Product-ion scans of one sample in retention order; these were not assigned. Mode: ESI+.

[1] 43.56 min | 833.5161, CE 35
312.9893 <65>
317.2796 <384>
415.3553 <68>
464.6727 <69>
471.1835 <76>
507.0721 <90>
543.1910 <89>
554.2247 <185>
555.2341 <82>
573.4061 <999>
577.3246 <317>
589.5175 <72>
636.1823 <124>
680.2183 <168>
713.2922 <225>
720.5948 <174>
721.6023 <233>
735.3807 <153>
737.4827 <100>
742.4782 <178>
745.2164 <148>
751.7563 <80>
758.8384 <170>
759.7602 <352>
782.8210 <94>
787.5098 <242>
792.8063 <70>
797.3955 <70>
802.1609 <176>
808.2071 <144>
809.2344 <761>
810.1861 <542>
811.4833 <80>
815.4204 <224>
816.3350 <318>
818.8849 <111>

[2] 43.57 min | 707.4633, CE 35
225.1674 <29>
261.1647 <31>
325.0215 <57>
341.1844 <50>
352.1160 <30>
381.3143 <44>
393.3445 <27>
469.1295 <25>
494.4199 <35>
521.4053 <29>
525.1335 <28>
525.7881 <54>
529.2388 <39>
531.0054 <28>
595.5002 <999>
599.6909 <24>
606.2740 <40>
609.4590 <210>
613.4741 <156>
616.2269 <44>
623.1870 <26>
675.5358 <24>
689.4335 <22>
690.5357 <84>
691.8166 <37>

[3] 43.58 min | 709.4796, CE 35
251.0875 <21>
317.3235 <21>
352.3069 <26>
357.0935 <33>
379.1738 <31>
393.0206 <25>
427.5005 <29>
435.1439 <22>
449.6583 <52>
453.3134 <60>
467.3735 <25>
469.1400 <29>
471.3260 <38>
500.1852 <58>
505.4445 <26>
539.3710 <24>
561.6920 <24>
575.5046 <32>
596.2623 <75>
597.4247 <999>
611.4113 <306>
629.7125 <20>
638.4583 <51>
665.4454 <51>
681.5697 <38>

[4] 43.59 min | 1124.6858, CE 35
864.5741 <28>
994.5576 <52>
995.6791 <70>
1037.6968 <28>
1038.6970 <44>
1065.6942 <628>
1066.6586 <999>
1095.6833 <26>
1096.6956 <34>
1105.6520 <150>
1106.6355 <268>

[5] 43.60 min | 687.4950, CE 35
199.2545 <100>
234.7918 <48>
253.1227 <53>
275.0775 <133>
323.1986 <52>
333.1719 <127>
469.0740 <134>
517.3968 <105>
523.3863 <85>
543.2673 <155>
546.2634 <306>
552.5914 <179>
575.4567 <999>
589.5744 <690>
592.9287 <190>
596.5375 <222>
607.4670 <277>
613.4260 <108>
627.4454 <89>
636.9630 <223>
655.0552 <381>
656.0258 <287>
659.2267 <85>
670.1506 <49>

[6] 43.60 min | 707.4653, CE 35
264.1616 <37>
383.1125 <29>
391.3594 <24>
427.1412 <35>
451.2740 <44>
459.4094 <30>
469.3093 <52>
503.1704 <33>
521.4530 <38>
539.4512 <68>
577.6400 <32>
595.5079 <999>
599.5656 <45>
609.4501 <130>
613.2300 <79>
627.7131 <30>
689.6369 <71>

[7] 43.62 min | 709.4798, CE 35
596.2493 <26>
597.4525 <999>
611.4707 <59>
691.1696 <65>

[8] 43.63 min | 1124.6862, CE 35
864.5135 <20>
994.5664 <36>
995.6588 <82>
1038.7646 <35>
1065.6274 <447>
1066.6222 <999>
1096.6470 <29>
1105.6476 <115>
1106.6973 <290>

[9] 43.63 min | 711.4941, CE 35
256.3041 <27>
299.2760 <114>
317.2436 <79>
331.4020 <68>
453.1484 <47>
598.8187 <300>
599.5696 <999>
606.8317 <71>
613.3303 <478>
621.6162 <108>
661.0374 <62>
665.6581 <87>
683.1729 <76>
693.0493 <71>

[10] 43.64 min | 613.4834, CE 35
241.1522 <57>
259.2088 <47>
261.2908 <47>
309.1550 <48>
313.2444 <56>
333.3043 <45>
335.2839 <65>
337.3076 <143>
341.3192 <43>
355.3124 <57>
369.3752 <64>
383.3383 <63>
397.3268 <68>
421.2504 <50>
433.3165 <60>
437.2265 <53>
447.4830 <53>
448.2455 <112>
449.1632 <48>
461.5008 <53>
475.3560 <78>
489.3936 <105>
501.3099 <48>
503.4957 <200>
515.4298 <62>
517.2092 <82>
520.9383 <49>
521.5385 <512>
529.4255 <103>
531.4116 <42>
539.4187 <235>
543.4630 <90>
557.5118 <105>
559.5790 <49>
577.5462 <54>
595.4742 <999>

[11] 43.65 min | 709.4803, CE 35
299.1605 <32>
353.1862 <56>
379.2885 <27>
453.1426 <26>
467.3372 <20>
491.4710 <28>
497.2537 <30>
500.3719 <26>
505.6015 <34>
523.6591 <24>
555.5372 <30>
579.6005 <24>
593.6224 <27>
595.4982 <28>
597.5250 <999>
611.6866 <34>
620.4156 <25>
663.8022 <26>
665.0844 <24>
691.0374 <37>
692.1202 <30>

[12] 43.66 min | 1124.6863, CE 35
863.4647 <22>
994.5774 <65>
995.6179 <66>
1037.6211 <32>
1038.6144 <44>
1065.6627 <999>
1066.6080 <960>
1095.5542 <29>
1096.5725 <38>
1105.6431 <215>
1106.6532 <265>

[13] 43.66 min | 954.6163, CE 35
281.3045 <22>
285.3431 <22>
423.7380 <29>
457.5145 <25>
461.2316 <21>
467.3353 <24>
497.5241 <65>
521.7659 <98>
529.4379 <27>
549.5635 <23>
553.1534 <78>
595.1516 <44>
595.8907 <26>
600.4859 <113>
606.6929 <20>
613.5029 <999>
655.1714 <26>
661.6219 <40>
675.4106 <26>
697.4603 <60>
703.9266 <62>
728.0208 <28>
918.8698 <26>
935.5489 <21>

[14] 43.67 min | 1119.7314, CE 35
654.4399 <165>
668.1753 <65>
678.4298 <43>
730.4648 <131>
736.8176 <201>
765.3766 <194>
816.6604 <247>
847.4996 <151>
878.5712 <206>
879.5309 <234>
881.0710 <274>
948.5793 <94>
957.4082 <208>
960.8699 <149>
962.5255 <117>
969.2406 <66>
971.4137 <114>
1008.7457 <230>
1032.4332 <176>
1057.7748 <101>
1060.7057 <123>
1075.8641 <648>
1091.4937 <999>
1093.1348 <80>
1101.6229 <260>

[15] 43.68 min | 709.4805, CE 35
579.3142 <21>
597.5187 <999>
611.3107 <42>
691.2108 <28>

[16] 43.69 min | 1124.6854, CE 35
994.5582 <49>
995.6221 <72>
1037.6266 <22>
1038.5851 <38>
1065.6309 <744>
1066.6165 <999>
1095.6732 <35>
1096.6707 <33>
1105.6233 <175>
1106.6338 <242>

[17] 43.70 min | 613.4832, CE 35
227.1375 <47>
255.2687 <47>
261.1471 <54>
327.2859 <67>
333.2803 <63>
335.3477 <106>
337.3184 <136>
347.3084 <60>
365.3946 <81>
369.2726 <54>
383.4743 <69>
397.3658 <52>
437.5164 <50>
448.2849 <124>
451.4303 <57>
461.3638 <68>
463.5259 <74>
465.3956 <59>
475.5078 <56>
489.3726 <135>
491.5295 <77>
501.4566 <51>
503.3837 <273>
505.4134 <56>
515.3650 <71>
517.5086 <122>
519.4441 <52>
521.5488 <594>
529.4163 <150>
531.5012 <62>
539.5145 <452>
543.3707 <92>
557.5460 <122>
577.5040 <92>
585.5195 <59>
595.5114 <999>

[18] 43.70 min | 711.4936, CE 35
317.2744 <27>
455.3243 <37>
469.2937 <43>
500.4115 <75>
501.7264 <43>
506.1032 <22>
515.1954 <55>
535.2489 <28>
581.3114 <59>
582.1583 <22>
598.5556 <33>
599.3984 <999>
613.4211 <340>
625.0463 <23>
679.3282 <67>
693.6937 <105>
694.6727 <61>

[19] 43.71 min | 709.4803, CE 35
453.3211 <45>
471.1711 <24>
597.4838 <999>
611.3306 <45>
691.4418 <106>

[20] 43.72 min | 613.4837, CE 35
299.3451 <50>
309.1468 <42>
323.3603 <39>
333.3291 <60>
335.2532 <62>
337.3425 <124>
341.3831 <55>
349.4064 <39>
351.2571 <41>
355.3049 <52>
363.2577 <50>
383.3468 <49>
397.3632 <42>
409.4083 <51>
423.3316 <44>
448.1906 <66>
451.4017 <62>
461.3142 <44>
471.4516 <44>
475.2933 <45>
477.3689 <49>
489.4855 <109>
501.4146 <54>
503.4891 <313>
515.5663 <84>
517.4969 <107>
521.4477 <677>
529.4202 <95>
531.3712 <59>
539.4304 <292>
543.4018 <82>
555.5972 <54>
557.4403 <89>
559.4927 <59>
577.4805 <114>
595.4686 <999>

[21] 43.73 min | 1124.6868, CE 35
994.5950 <60>
995.5764 <81>
1037.6407 <33>
1038.6249 <37>
1065.5999 <801>
1066.6143 <999>
1067.6196 <24>
1095.6045 <28>
1096.6665 <44>
1105.6318 <170>
1106.6477 <281>

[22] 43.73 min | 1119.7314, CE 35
351.1957 <119>
603.6251 <243>
623.3902 <203>
624.4961 <124>
654.6961 <76>
711.5413 <179>
722.4288 <42>
745.1607 <155>
763.5742 <96>
769.5170 <102>
807.1376 <107>
862.7111 <73>
889.9962 <188>
892.4758 <104>
896.7190 <132>
899.4153 <193>
910.3188 <212>
914.5686 <77>
924.6023 <58>
931.2269 <190>
957.2617 <111>
995.2853 <191>
1000.3164 <106>
1001.1077 <95>
1008.7784 <272>
1009.9113 <106>
1028.4817 <294>
1073.6577 <106>
1075.6270 <79>
1083.2841 <163>
1087.1274 <58>
1091.3860 <999>
1092.1094 <162>
1092.8684 <179>
1101.2538 <183>
1102.0231 <306>

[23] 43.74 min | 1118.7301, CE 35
557.4501 <172>
638.4697 <369>
743.7535 <110>
799.5443 <133>
833.4691 <489>
896.5627 <94>
985.7382 <89>
996.7521 <54>
1007.1292 <167>
1008.6248 <999>
1035.3739 <249>
1075.1799 <598>
1075.8478 <63>
1089.2272 <48>
1089.9578 <999>
1091.4917 <457>

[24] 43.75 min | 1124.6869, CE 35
864.5151 <24>
994.5825 <37>
995.5864 <77>
1038.7844 <37>
1065.8115 <475>
1066.7054 <999>
1096.6672 <43>
1105.8782 <111>
1106.6705 <236>

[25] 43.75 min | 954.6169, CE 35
334.9682 <28>
376.0802 <41>
378.0573 <34>
409.4444 <23>
411.3821 <24>
437.3931 <51>
449.4412 <29>
475.3967 <47>
485.2227 <20>
497.4232 <23>
501.5544 <41>
521.2516 <27>
531.0371 <36>
554.3526 <20>
566.2355 <39>
595.5182 <175>
596.7522 <21>
613.4239 <999>
659.3066 <67>
694.2980 <26>
739.6475 <34>
757.4639 <49>
763.5523 <25>
767.2172 <36>
774.6249 <25>
824.2326 <52>
826.5345 <26>
908.5844 <25>
918.2254 <44>
935.8539 <56>
937.6586 <25>

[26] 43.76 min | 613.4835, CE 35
227.2764 <49>
241.2356 <52>
259.1769 <65>
261.2869 <50>
279.1407 <45>
283.3220 <42>
313.3260 <42>
333.1793 <59>
335.1878 <171>
337.3315 <107>
341.3193 <62>
365.3787 <54>
383.3412 <83>
399.4233 <43>
409.3174 <49>
437.3592 <44>
447.4086 <50>
448.1816 <77>
461.3171 <52>
475.3046 <64>
477.3925 <51>
489.3569 <103>
491.4816 <43>
501.3226 <44>
503.4683 <317>
515.3440 <58>
517.4151 <77>
521.5007 <561>
529.4381 <64>
531.3671 <43>
539.4684 <335>
543.4847 <72>
557.5452 <64>
559.5342 <49>
577.5942 <65>
595.4659 <999>

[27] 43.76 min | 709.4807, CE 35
499.2812 <23>
575.3599 <28>
579.5417 <25>
596.9404 <80>
597.6062 <999>
611.3217 <43>
691.3467 <48>

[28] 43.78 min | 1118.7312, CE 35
488.2481 <144>
693.1843 <157>
713.6125 <999>
748.3890 <157>
864.6038 <171>
962.6276 <645>
971.7919 <683>
990.7917 <193>
1088.8885 <213>
1090.5068 <235>
1091.6082 <178>

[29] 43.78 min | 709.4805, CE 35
561.5731 <22>
597.5152 <999>
611.5149 <52>
691.3174 <57>

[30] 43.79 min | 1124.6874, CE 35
994.6042 <73>
995.5907 <66>
1037.6205 <27>
1038.6396 <34>
1065.6277 <725>
1066.6122 <999>
1095.5576 <31>
1096.7190 <33>
1105.6620 <171>
1106.6418 <249>

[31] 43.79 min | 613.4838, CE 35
199.1529 <43>
213.1331 <41>
227.2805 <65>
241.1790 <50>
261.2238 <55>
313.3109 <63>
317.3332 <39>
335.2629 <146>
337.3799 <150>
339.3708 <44>
351.3063 <56>
355.3237 <75>
363.2975 <39>
381.3670 <42>
383.3935 <57>
393.3242 <44>
397.4794 <52>
401.2896 <39>
411.3832 <41>
429.5056 <42>
448.1911 <76>
451.3817 <39>
475.4388 <57>
477.4644 <47>
487.4698 <45>
489.3730 <79>
503.4902 <298>
515.4628 <60>
517.3290 <49>
521.4464 <521>
529.3975 <133>
539.4281 <315>
543.5249 <82>
557.4890 <102>
577.6577 <74>
595.4912 <999>

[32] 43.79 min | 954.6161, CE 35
327.0624 <25>
335.2840 <58>
341.7530 <45>
383.3954 <48>
389.4570 <23>
431.3256 <37>
432.9113 <50>
455.5378 <28>
461.7225 <64>
485.5122 <30>
501.5356 <28>
503.6118 <57>
521.5421 <39>
531.4680 <47>
539.4720 <27>
545.4962 <52>
551.4044 <32>
558.4426 <43>
595.6188 <114>
613.4323 <999>
630.5309 <25>
675.3210 <26>
709.6786 <52>
774.0928 <55>
790.1041 <23>
792.9209 <64>
802.4684 <113>
808.2945 <42>
864.7262 <55>
872.8876 <121>
873.6616 <55>
904.3232 <41>
912.6260 <51>
922.2518 <31>
923.3393 <26>
938.1404 <42>

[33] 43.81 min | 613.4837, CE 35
201.1963 <44>
241.2815 <46>
317.3081 <39>
329.3495 <42>
333.2826 <42>
335.2849 <97>
337.3657 <88>
339.3988 <42>
341.3915 <40>
349.3521 <41>
355.4161 <45>
369.4008 <58>
383.4711 <60>
397.4051 <66>
405.3508 <43>
429.5012 <42>
437.2684 <49>
448.3539 <77>
475.3526 <57>
487.4751 <54>
489.4117 <89>
491.3669 <39>
501.3629 <62>
503.4744 <250>
515.5498 <44>
517.3214 <66>
521.4221 <490>
529.3920 <58>
539.4777 <268>
543.5627 <80>
555.4898 <43>
557.4742 <101>
559.5351 <60>
577.5112 <79>
585.4089 <50>
595.4343 <999>

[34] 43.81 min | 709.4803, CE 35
500.5933 <28>
575.3676 <20>
579.5311 <20>
596.3332 <21>
597.5213 <999>
611.4217 <131>
691.3158 <29>

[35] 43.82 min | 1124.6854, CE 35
863.4077 <24>
994.5215 <66>
995.6252 <73>
1037.6067 <31>
1038.6581 <45>
1065.7023 <889>
1066.6288 <999>
1095.6370 <39>
1096.6525 <32>
1105.6375 <181>
1106.6158 <283>

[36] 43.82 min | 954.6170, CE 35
317.3461 <26>
335.1483 <26>
339.2554 <53>
345.1544 <24>
355.3675 <27>
379.4308 <23>
393.3125 <32>
469.4800 <60>
511.8659 <26>
515.3128 <20>
543.4914 <33>
595.3632 <106>
599.5435 <26>
601.5547 <34>
613.4780 <999>
657.9650 <34>
692.4106 <27>
757.6620 <57>
772.9527 <33>
812.5043 <74>
836.2327 <59>
838.4848 <34>
856.2546 <49>
881.0255 <35>
937.7928 <77>

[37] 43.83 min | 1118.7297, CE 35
426.3249 <107>
602.5405 <335>
623.6992 <131>
781.6041 <256>
782.2117 <291>
794.0080 <147>
816.5168 <289>
834.4897 <150>
885.7410 <331>
910.2129 <318>
949.0491 <302>
962.7003 <281>
1008.6611 <595>
1033.7335 <417>
1075.9314 <320>
1091.5298 <999>

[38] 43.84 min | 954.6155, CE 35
275.1175 <36>
327.3377 <22>
335.4092 <33>
337.3034 <73>
403.4187 <38>
467.4330 <76>
473.5192 <28>
475.4221 <29>
489.3019 <50>
497.2555 <29>
503.4862 <40>
514.8595 <29>
522.8368 <33>
529.0724 <40>
531.3021 <45>
543.6683 <37>
585.3356 <22>
595.4603 <195>
613.4283 <999>
665.1671 <32>
698.2974 <52>
713.2241 <30>
739.6896 <68>
745.5219 <21>
757.2567 <44>
774.4563 <23>
791.3248 <27>
792.3648 <30>
838.0488 <46>
868.8281 <24>
872.5912 <36>
873.3964 <27>
889.3928 <39>
890.0803 <40>
936.2529 <101>
937.5539 <33>

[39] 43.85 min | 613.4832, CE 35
199.2438 <49>
241.2275 <40>
255.2533 <37>
297.1783 <40>
311.3440 <40>
313.2048 <58>
315.2253 <65>
327.3721 <52>
333.2915 <59>
337.2822 <88>
351.2459 <41>
379.3801 <34>
383.3508 <57>
397.3431 <48>
405.0956 <40>
437.3022 <32>
448.2041 <97>
461.4286 <55>
475.3369 <50>
477.3819 <48>
489.4851 <97>
493.4088 <34>
501.3195 <41>
503.4855 <230>
511.4450 <33>
515.5067 <39>
517.5161 <56>
521.5135 <513>
525.4127 <47>
529.4678 <89>
531.3251 <38>
539.4187 <230>
543.3430 <64>
557.4827 <82>
577.4207 <63>
595.4362 <999>

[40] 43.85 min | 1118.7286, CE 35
447.3521 <999>
540.2641 <500>
588.4441 <320>
652.1429 <135>
666.2422 <117>
667.0499 <198>
707.7783 <433>
718.8243 <499>
763.2277 <443>
771.3873 <191>
799.4864 <98>
829.1442 <247>
875.5739 <778>
914.7972 <422>
920.5791 <355>
956.6187 <237>
961.7788 <237>
1004.4783 <860>
1008.5085 <619>
1089.7932 <461>
1091.4390 <958>

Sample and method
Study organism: Brassica oleracea var. capitata
Instrument: LTQ-FT (Thermo Fisher Scientific)
Sample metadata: cultivar: K7-705; organism: Brassica oleracea var. capitata; tissue: leaf
Project: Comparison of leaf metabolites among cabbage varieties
